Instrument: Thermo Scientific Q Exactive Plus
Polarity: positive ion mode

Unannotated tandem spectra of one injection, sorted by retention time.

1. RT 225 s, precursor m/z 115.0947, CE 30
51.6240|80,
63.1375|93,
64.6617|87,
67.2244|100,
70.7816|98,
82.5398|92,
83.6128|94

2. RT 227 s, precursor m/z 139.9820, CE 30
58.6554|16,
61.2048|17,
75.4186|15,
80.9453|20,
87.2760|17,
102.7411|16,
116.9660|100,
139.9817|47

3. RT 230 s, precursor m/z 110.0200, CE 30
69.9759|100,
72.8979|66,
90.4806|72,
97.4222|79,
107.3585|63

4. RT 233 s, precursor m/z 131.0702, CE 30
60.2264|100

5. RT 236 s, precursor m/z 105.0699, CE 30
64.2729|100

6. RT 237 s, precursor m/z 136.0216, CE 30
57.2260|33,
62.5371|33,
63.6406|35,
67.0762|36,
68.7110|69,
68.7146|67,
74.6754|36,
97.4218|51,
125.6384|40,
136.0212|100

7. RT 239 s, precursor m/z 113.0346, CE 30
50.9674|100,
92.7071|86

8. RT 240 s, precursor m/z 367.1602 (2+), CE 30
59.0498|34,
61.0290|63,
69.0340|21,
70.0658|26,
84.0811|33,
85.0284|100,
91.0391|55,
97.0285|29,
120.0804|41,
128.0691|18,
129.9425|19,
144.0804|22,
188.0702|33,
230.0807|29,
247.1076|40,
252.0723|26,
258.1134|22,
283.1565|22,
307.8872|17,
350.1236|18,
446.3104|25,
535.2386|29

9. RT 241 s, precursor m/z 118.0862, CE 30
53.8300|100

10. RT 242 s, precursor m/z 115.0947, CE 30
57.7514|37,
59.4178|53,
60.4801|43,
62.7957|46,
68.7420|100,
68.7458|88,
72.1830|41,
87.1543|43,
97.4253|81

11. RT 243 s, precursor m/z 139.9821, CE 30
90.2163|18,
102.2807|17,
112.5861|18,
116.9658|100,
139.9818|60

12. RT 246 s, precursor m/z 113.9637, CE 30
51.9306|89,
65.9798|87,
79.0203|100,
107.1369|97

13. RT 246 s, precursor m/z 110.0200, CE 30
50.4190|89,
61.3804|78,
73.4857|88,
77.6831|85,
89.0342|95,
89.9504|80,
90.9238|91,
97.7538|100

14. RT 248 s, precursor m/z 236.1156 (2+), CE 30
68.8034|9,
84.0808|100,
87.0441|7,
91.0541|5,
97.4224|6,
103.0388|5,
119.0490|13,
119.0728|14,
129.1022|18,
177.0549|7,
196.0861|13,
204.5994|11,
205.0920|10,
213.6047|14,
218.5967|6,
225.0905|9,
227.6021|9,
228.1035|6,
252.1015|5,
254.1169|11,
269.1283|11,
280.0958|8

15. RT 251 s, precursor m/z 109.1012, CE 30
54.9627|100

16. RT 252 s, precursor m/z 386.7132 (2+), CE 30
68.9878|9,
69.0340|9,
70.0656|45,
81.0336|7,
86.0966|26,
96.0442|8,
97.4240|7,
116.0704|12,
164.1066|8,
213.1233|13,
230.1398|7,
268.1404|9,
305.6859|9,
344.6922|100,
345.1945|38,
350.6919|10,
359.6981|39,
360.1995|13,
368.7032|29,
369.2209|14,
377.7070|18,
497.2847|8

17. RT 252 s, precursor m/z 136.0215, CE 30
69.0472|53,
69.0502|30,
110.9298|26,
136.0213|100

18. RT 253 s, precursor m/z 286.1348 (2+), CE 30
61.0290|13,
68.5492|24,
69.0339|25,
70.0656|30,
84.0808|100,
85.0285|78,
86.0966|23,
97.0284|33,
97.4266|16,
116.0707|14,
120.0806|54,
127.0386|16,
129.1023|51,
130.0862|37,
144.1018|27,
147.1124|48,
162.0913|22,
205.1080|14,
244.1117|56,
262.1392|35,
268.1255|12,
409.2076|31

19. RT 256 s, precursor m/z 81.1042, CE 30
53.0392|11,
54.0345|2,
56.9653|7,
62.9904|2,
63.0103|2,
65.9939|4,
77.9371|2,
79.0544|27,
81.1041|100

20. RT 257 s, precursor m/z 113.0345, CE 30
50.1500|40,
59.7906|39,
68.5994|95,
68.6031|81,
97.4246|100,
107.1957|41

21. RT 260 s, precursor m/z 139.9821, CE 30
64.6536|21,
68.6005|40,
94.4667|22,
95.7276|19,
97.4199|32,
97.4256|44,
116.9657|100,
133.7056|22,
135.5747|25,
139.9817|53

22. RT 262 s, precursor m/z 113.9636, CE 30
59.6296|79,
61.1036|65,
64.1256|80,
72.0773|76,
73.6881|84,
78.2519|69,
78.4072|71,
82.0665|73,
84.3552|69,
97.4223|100

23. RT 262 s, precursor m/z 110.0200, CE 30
66.9309|92,
74.9142|100,
84.3494|77,
84.6100|78,
103.2182|84

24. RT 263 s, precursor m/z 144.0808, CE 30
86.0961|6,
89.9505|6,
98.0596|6,
99.0440|9,
144.0806|100

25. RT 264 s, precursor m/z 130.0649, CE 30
51.5477|73,
56.8243|63,
70.0697|100,
74.4176|65,
128.0814|62,
128.3419|69

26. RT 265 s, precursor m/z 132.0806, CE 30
86.0966|100,
87.4655|81,
89.4550|75,
117.7831|76

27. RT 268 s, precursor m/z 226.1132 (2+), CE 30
67.0548|7,
84.0809|100,
85.0652|7,
86.0965|14,
88.0392|7,
101.1070|8,
103.0541|7,
105.0696|34,
110.0716|7,
114.0910|10,
117.1899|6,
120.0807|17,
129.1023|32,
130.0862|34,
134.0965|34,
134.1057|7,
144.0807|53,
147.1126|22,
156.0766|10,
162.0912|100,
209.0918|7,
262.1396|15

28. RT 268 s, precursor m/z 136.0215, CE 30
51.7111|20,
53.9371|26,
60.0193|20,
68.5502|100,
97.4242|51,
136.0215|84

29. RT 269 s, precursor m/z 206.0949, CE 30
119.0684|7,
133.0840|4,
145.0841|11,
146.0598|16,
147.0633|58,
160.0952|7,
171.0633|4,
178.0495|6,
188.0704|4,
189.0737|100,
190.0762|3

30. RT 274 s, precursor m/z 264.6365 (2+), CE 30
69.0341|19,
69.0591|13,
70.0654|60,
72.0811|18,
73.0289|17,
84.0809|18,
85.0284|43,
86.0964|59,
87.0440|27,
97.0285|18,
97.4222|19,
110.0712|32,
116.0705|58,
120.0807|100,
127.0386|15,
130.0497|28,
132.0804|17,
166.0614|24,
177.0536|17,
234.1237|22,
246.6270|16,
251.1496|33

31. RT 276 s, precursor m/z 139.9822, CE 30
72.0813|17,
116.9658|100,
117.1045|17,
139.9821|60

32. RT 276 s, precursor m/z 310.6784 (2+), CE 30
69.0340|8,
70.0655|77,
81.0337|20,
84.0446|10,
84.0809|24,
85.0288|18,
86.0965|22,
97.0284|11,
103.0389|18,
116.0704|100,
127.0382|22,
129.1020|47,
152.0814|14,
229.1543|12,
230.1500|9,
241.6515|10,
268.6578|40,
269.1598|9,
283.6615|14,
292.6674|10,
343.2333|14,
458.2963|10

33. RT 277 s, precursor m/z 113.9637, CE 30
53.0045|95,
60.7682|90,
67.6387|95,
70.5471|100,
72.7500|84

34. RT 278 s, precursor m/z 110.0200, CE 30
56.1347|100,
77.9202|91,
88.5042|89,
89.2919|98,
97.1560|82

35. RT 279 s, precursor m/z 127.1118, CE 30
51.8928|66,
55.5720|62,
64.8653|78,
69.6278|82,
69.6312|70,
97.4235|100

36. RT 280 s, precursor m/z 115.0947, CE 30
94.0198|96,
101.1653|95,
104.6604|100,
111.0816|95

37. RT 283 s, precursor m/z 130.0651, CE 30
52.2116|49,
55.5522|49,
56.2877|49,
59.4580|47,
59.8838|41,
66.0505|45,
69.0833|100,
69.0867|66,
69.3000|48,
97.4267|76

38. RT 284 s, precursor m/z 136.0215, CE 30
58.3816|30,
64.8587|35,
69.1895|90,
97.2806|30,
97.4258|46,
113.9658|31,
136.0216|100

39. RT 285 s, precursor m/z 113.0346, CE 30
51.0716|82,
57.7728|82,
70.6751|82,
73.2553|85,
74.9528|100,
80.8427|81

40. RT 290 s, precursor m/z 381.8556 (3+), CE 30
83.0608|7,
86.0966|10,
87.0554|17,
110.0712|100,
116.0706|11,
117.0657|29,
120.0807|24,
145.0605|32,
156.0767|99,
173.1284|8,
227.1032|8,
255.1447|12,
375.8548|12,
376.1803|20,
381.8583|23,
392.7083|8,
443.2325|13,
491.7413|10,
500.2495|29,
500.7526|14,
528.7626|32,
529.2649|20

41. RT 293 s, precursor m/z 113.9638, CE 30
68.4893|100,
95.6852|39,
97.4203|56,
97.4257|87

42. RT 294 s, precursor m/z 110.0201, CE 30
53.5898|100

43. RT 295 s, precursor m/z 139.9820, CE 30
69.0390|54,
69.0425|60,
116.9659|100,
139.9821|99

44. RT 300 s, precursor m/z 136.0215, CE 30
56.7425|32,
70.6753|30,
86.4789|32,
91.3363|27,
96.8589|27,
104.5206|25,
136.0211|100

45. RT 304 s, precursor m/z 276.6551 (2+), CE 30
70.0655|12,
84.0446|10,
84.0810|23,
86.0965|100,
87.1000|6,
96.2855|4,
116.1073|7,
117.1101|6,
118.0682|5,
129.1020|39,
132.1017|13,
136.0755|29,
149.0592|6,
186.0910|12,
188.1052|9,
222.1232|9,
235.1700|4,
240.1332|14,
244.9435|4,
375.2021|7,
385.1858|11,
403.1975|19

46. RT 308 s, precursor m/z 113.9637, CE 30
57.5768|36,
68.5252|90,
68.5291|74,
97.4224|100

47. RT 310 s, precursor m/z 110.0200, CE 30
52.1523|48,
68.6837|100,
97.4215|84,
97.4267|60,
104.2921|58

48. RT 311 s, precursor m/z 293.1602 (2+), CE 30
68.6922|24,
69.0341|30,
69.1500|48,
70.0655|68,
72.0809|33,
84.0810|100,
85.0286|91,
86.0966|42,
97.4251|38,
101.0598|82,
107.0495|40,
120.0808|25,
129.1017|39,
130.0864|57,
136.0757|64,
147.1127|54,
178.0865|48,
203.9661|24,
233.1385|28,
278.4446|26,
300.3774|24,
423.2609|36

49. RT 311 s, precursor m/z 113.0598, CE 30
65.6482|83,
87.6161|81,
95.4764|100

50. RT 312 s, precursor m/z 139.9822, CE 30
111.9676|28,
116.9659|100,
126.0968|26,
139.9818|74

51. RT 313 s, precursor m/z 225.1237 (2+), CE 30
69.0703|9,
80.0496|12,
84.0808|11,
86.0965|27,
105.0696|4,
108.0443|4,
120.0803|4,
122.0234|5,
134.0963|11,
136.1118|100,
152.0334|11,
153.1383|31,
162.0914|6,
163.1224|4,
164.1069|6,
165.0543|3,
166.0572|6,
181.1329|30,
189.1022|7,
207.0649|7,
225.1232|47,
270.1697|4

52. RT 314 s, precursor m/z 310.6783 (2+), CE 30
69.0340|17,
70.0655|47,
81.0336|100,
84.0808|25,
85.0284|75,
86.0965|24,
97.0284|18,
103.0388|53,
116.0704|75,
127.0388|24,
129.1020|61,
146.0268|11,
152.1071|23,
229.1544|11,
229.6523|12,
230.1495|29,
241.6513|8,
250.6590|14,
268.6571|15,
270.1816|8,
343.2339|32,
458.2956|12

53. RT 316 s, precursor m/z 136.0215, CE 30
54.6115|25,
65.4962|26,
70.0637|25,
70.0670|33,
75.6012|24,
97.4238|32,
136.0214|100

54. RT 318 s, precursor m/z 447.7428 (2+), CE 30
68.2119|10,
68.2158|8,
70.0656|83,
86.0963|27,
97.4226|12,
110.0710|8,
116.0704|9,
149.0232|16,
191.1033|7,
215.1392|100,
216.1424|10,
221.1288|10,
239.6108|10,
249.1232|6,
272.1342|8,
364.1866|11,
447.7433|27,
539.2665|8,
567.2629|8,
652.3494|13,
680.3498|34,
681.3474|15

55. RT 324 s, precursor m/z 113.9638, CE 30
50.9113|86,
74.9293|100

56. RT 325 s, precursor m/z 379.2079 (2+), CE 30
70.0654|48,
72.0811|100,
84.0444|16,
84.0806|45,
86.0965|56,
88.0392|13,
102.0551|11,
116.0703|16,
118.0862|60,
120.0810|13,
129.1018|59,
155.0813|14,
201.1228|60,
202.1274|13,
227.1840|12,
229.1181|14,
284.1235|10,
401.2028|12,
412.2153|12,
529.2976|30,
530.2969|17,
640.3250|15

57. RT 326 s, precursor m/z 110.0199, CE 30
50.7229|43,
60.5242|32,
68.5341|94,
95.1393|41,
97.4222|100

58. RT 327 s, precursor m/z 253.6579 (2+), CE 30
59.0496|4,
70.0656|6,
76.0396|4,
84.0446|4,
86.0965|10,
87.0441|17,
89.0596|5,
98.9840|15,
103.0539|5,
120.0806|100,
121.0842|7,
130.0497|7,
137.0594|13,
157.1338|8,
158.0917|4,
175.1188|12,
179.0701|3,
191.1178|5,
288.2022|10,
359.2385|22,
360.2422|4

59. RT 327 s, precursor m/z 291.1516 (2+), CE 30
60.0561|14,
69.0338|22,
69.0704|17,
69.1127|13,
70.0654|33,
85.0285|72,
86.0964|91,
104.0527|24,
116.0703|16,
127.0385|18,
128.1067|88,
158.0926|15,
175.1188|71,
206.0108|15,
210.1249|25,
231.1310|52,
231.6304|18,
249.1307|45,
264.1355|25,
273.1393|21,
306.1593|100,
419.2421|47

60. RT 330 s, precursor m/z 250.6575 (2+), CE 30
56.0501|5,
59.0497|17,
70.0655|80,
70.3755|5,
84.0444|16,
84.0808|27,
86.0965|29,
93.9994|4,
98.0599|16,
98.9840|65,
115.0767|4,
116.0704|100,
117.0907|5,
126.0546|7,
129.1019|70,
168.1010|7,
210.1243|8,
229.1548|7,
236.1395|5,
242.1861|11,
254.1488|13,
357.2486|5

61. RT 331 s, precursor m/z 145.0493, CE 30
71.0494|41,
86.0967|100,
99.0439|68,
121.9662|30,
128.1068|53

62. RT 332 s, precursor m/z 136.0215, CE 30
62.9784|32,
70.0586|48,
136.0213|100

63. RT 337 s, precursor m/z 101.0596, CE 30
51.5123|26,
54.7809|28,
62.4375|31,
68.3490|100,
75.0931|27,
97.4242|89
